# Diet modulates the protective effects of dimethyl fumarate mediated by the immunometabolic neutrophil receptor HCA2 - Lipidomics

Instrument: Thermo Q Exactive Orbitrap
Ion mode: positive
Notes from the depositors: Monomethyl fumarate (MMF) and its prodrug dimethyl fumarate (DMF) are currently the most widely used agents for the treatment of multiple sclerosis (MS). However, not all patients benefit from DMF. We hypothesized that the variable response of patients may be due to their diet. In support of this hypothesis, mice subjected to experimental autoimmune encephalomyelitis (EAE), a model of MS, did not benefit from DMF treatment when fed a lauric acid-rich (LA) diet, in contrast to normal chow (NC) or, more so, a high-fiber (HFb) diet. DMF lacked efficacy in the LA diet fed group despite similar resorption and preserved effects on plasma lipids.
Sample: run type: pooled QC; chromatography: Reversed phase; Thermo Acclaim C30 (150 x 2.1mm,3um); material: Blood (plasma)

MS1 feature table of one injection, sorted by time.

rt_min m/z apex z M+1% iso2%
22.65 1336.211 6.4e5 1 106 61
22.65 913.862 4.4e5 1 67 -
22.65 1121.027 3.8e5 1 78 -
22.65 635.638 3.7e5 - - -
22.65 908.906 3.6e5 1 64 27
22.65 1035.936 2.8e5 1 66 24
22.65 1061.951 2.4e5 1 73 33
22.68 1004.964 9.2e5 1 70 25
22.68 979.908 8.7e5 1 72 25
22.68 1109.028 7.6e5 1 76 -
22.68 1009.920 3.4e5 1 75 24
22.68 1113.983 2.8e5 1 73 31
22.68 890.896 2.8e5 1 65 24
22.70 974.954 1.2e6 1 73 26
22.70 1000.969 3.4e5 1 71 -
22.70 979.953 3.2e5 1 34 -
22.73 948.938 2.3e6 1 68 22
22.73 675.669 9.5e5 1 49 -
22.73 1147.043 3.3e5 1 83 -
22.76 953.893 2.1e6 1 69 23
22.78 1044.996 2.1e6 1 72 29
22.78 1097.027 2.0e6 1 79 32
22.78 1071.011 1.8e6 1 79 31
22.78 649.653 1.7e6 1 50 10
22.78 927.877 1.7e6 1 65 21
22.78 922.922 1.5e6 1 64 22
22.78 1049.951 7.8e5 1 78 28
22.78 1101.982 7.0e5 1 81 31
22.78 316.188 4.3e5 - - -
22.80 1018.980 2.1e6 1 70 27
22.80 1023.935 7.7e5 1 76 30
22.80 1075.967 6.7e5 1 85 30
22.80 677.684 3.6e5 1 49 -
22.83 1123.043 1.6e6 1 82 34
22.83 1127.998 6.1e5 1 77 -
22.87 992.964 6.7e5 1 67 26
22.87 927.821 2.6e5 1 64 -
22.87 877.731 2.5e5 - - -
22.87 997.919 2.4e5 1 72 24
22.93 1111.044 7.3e5 1 79 32
22.93 1059.012 5.4e5 1 72 33
22.93 1399.321 3.7e5 1 120 61
22.93 1115.999 3.0e5 1 81 -
22.96 1085.028 6.4e5 1 77 37
22.96 1032.996 4.0e5 1 64 26
22.96 1089.983 2.8e5 1 76 -
22.96 1149.058 2.5e5 1 85 -
22.98 903.747 2.6e5 - - -
23.05 976.969 6.1e5 1 70 23
23.08 1073.027 1.8e6 1 77 31
23.08 1125.058 1.8e6 1 79 33
23.08 1130.013 8.1e5 1 79 28
23.08 1077.983 7.7e5 1 73 26
23.08 981.924 5.7e5 1 71 25
23.11 1099.043 1.8e6 1 80 31
23.11 1103.998 8.3e5 1 75 28
23.11 677.685 3.9e5 1 46 -
23.13 1047.011 9.6e5 1 72 29
23.13 955.907 5.8e5 1 72 23
23.13 950.953 4.6e5 1 63 21
23.13 1051.966 3.8e5 1 82 32
23.17 1151.073 3.8e5 1 83 -
23.20 1020.995 4.8e5 1 70 22
23.23 1087.043 4.5e5 1 75 29
23.26 1113.058 3.9e5 1 78 37
23.29 1061.026 2.3e5 1 72 30
23.36 1127.074 1.1e6 1 82 36
23.36 1132.029 5.4e5 1 76 31
23.38 1101.058 1.3e6 1 74 31
23.41 1106.013 6.1e5 1 73 27
23.43 1153.089 4.1e5 1 84 41
23.46 1075.042 4.1e5 1 74 30
23.75 1129.088 4.3e5 1 81 32
23.75 1155.104 3.2e5 1 81 39
24.56 671.575 6.5e5 1 48 17
25.35 1501.420 4.5e5 1 117 69
25.35 1506.374 2.6e5 1 110 64
25.88 1529.452 3.1e5 1 127 77
25.90 1569.483 2.6e5 1 122 79
26.32 695.575 1.2e6 1 58 23
26.32 369.352 1.1e6 1 29 -
26.32 671.575 8.9e5 1 51 10
26.32 876.803 8.7e5 1 52 22
26.32 874.788 5.8e5 1 63 -
26.32 666.620 4.1e5 1 55 -
26.32 900.804 3.5e5 1 62 -
26.32 898.789 3.1e5 1 47 -
26.32 691.623 2.9e5 1 33 -
26.32 904.832 2.9e5 1 55 -
26.32 872.772 2.4e5 1 52 -
26.32 850.787 2.3e5 1 53 -
29.18 695.574 2.6e5 1 53 14
30.01 876.802 4.9e5 1 56 29
30.01 369.351 4.5e5 1 27 -
30.01 695.574 3.6e5 1 45 -
30.01 874.787 3.1e5 1 61 -
30.01 904.832 3.1e5 1 51 -
30.01 690.619 3.1e5 1 48 13
30.01 900.804 2.5e5 - - -
30.09 902.818 3.9e5 - - -
31.97 369.351 5.6e5 - - -
31.97 758.569 3.9e5 1 43 -
31.97 876.800 3.8e5 1 54 30
31.97 786.600 3.6e5 1 51 -
31.97 690.618 3.3e5 - - -
31.97 760.584 2.8e5 - - -
31.97 874.785 2.3e5 1 59 -
34.13 876.800 3.3e5 1 63 -
34.13 369.351 3.0e5 1 27 -
34.13 904.830 2.4e5 1 66 -
34.79 493.480 2.6e5 - - -
34.99 521.512 2.4e5 - - -
36.15 492.496 5.2e5 - - -
36.15 580.584 3.7e5 - - -
36.29 524.522 4.5e5 - - -
36.31 636.647 2.3e5 1 52 -
36.38 608.616 3.3e5 - - -
36.49 464.464 5.7e5 - - -
36.49 552.553 5.0e5 - - -
36.62 520.527 2.7e5 - - -
36.71 566.887 7.3e5 1 8 -
36.71 920.839 6.9e5 1 16 -
36.71 852.852 6.8e5 1 15 -
36.71 634.875 6.8e5 1 11 -
36.71 716.878 6.8e5 1 10 -
36.71 988.827 6.6e5 1 21 -
36.71 256.299 6.6e5 1 17 -
36.71 702.862 6.3e5 1 14 -
36.71 648.890 6.2e5 1 12 -
36.71 1056.814 6.1e5 1 17 -
36.71 770.849 5.8e5 1 13 -
36.71 784.865 5.7e5 1 9 -
36.71 838.836 5.7e5 1 13 -
36.71 906.823 5.5e5 1 12 -
36.71 580.903 5.4e5 - - -
36.71 1124.802 5.3e5 1 24 -
36.71 444.928 5.3e5 - - -
36.71 974.811 5.0e5 1 17 -
36.71 512.916 4.7e5 - - -
36.71 1042.798 3.9e5 1 20 -
36.71 866.868 3.9e5 1 13 -
36.71 1192.789 3.6e5 1 29 -
36.71 1002.844 3.4e5 1 19 -
36.71 934.855 3.4e5 1 17 -
36.71 1070.831 3.4e5 1 19 -
36.71 1138.819 3.1e5 1 18 -
36.71 798.881 3.0e5 - - -
36.71 1110.786 3.0e5 - - -
36.71 1260.776 2.9e5 1 29 -
36.71 730.894 2.5e5 - - -
36.71 1178.774 2.5e5 1 29 -
36.71 510.506 2.3e5 - - -
36.77 430.913 6.6e5 1 9 -
36.77 498.900 5.9e5 1 8 -
36.81 331.044 3.9e5 - - -
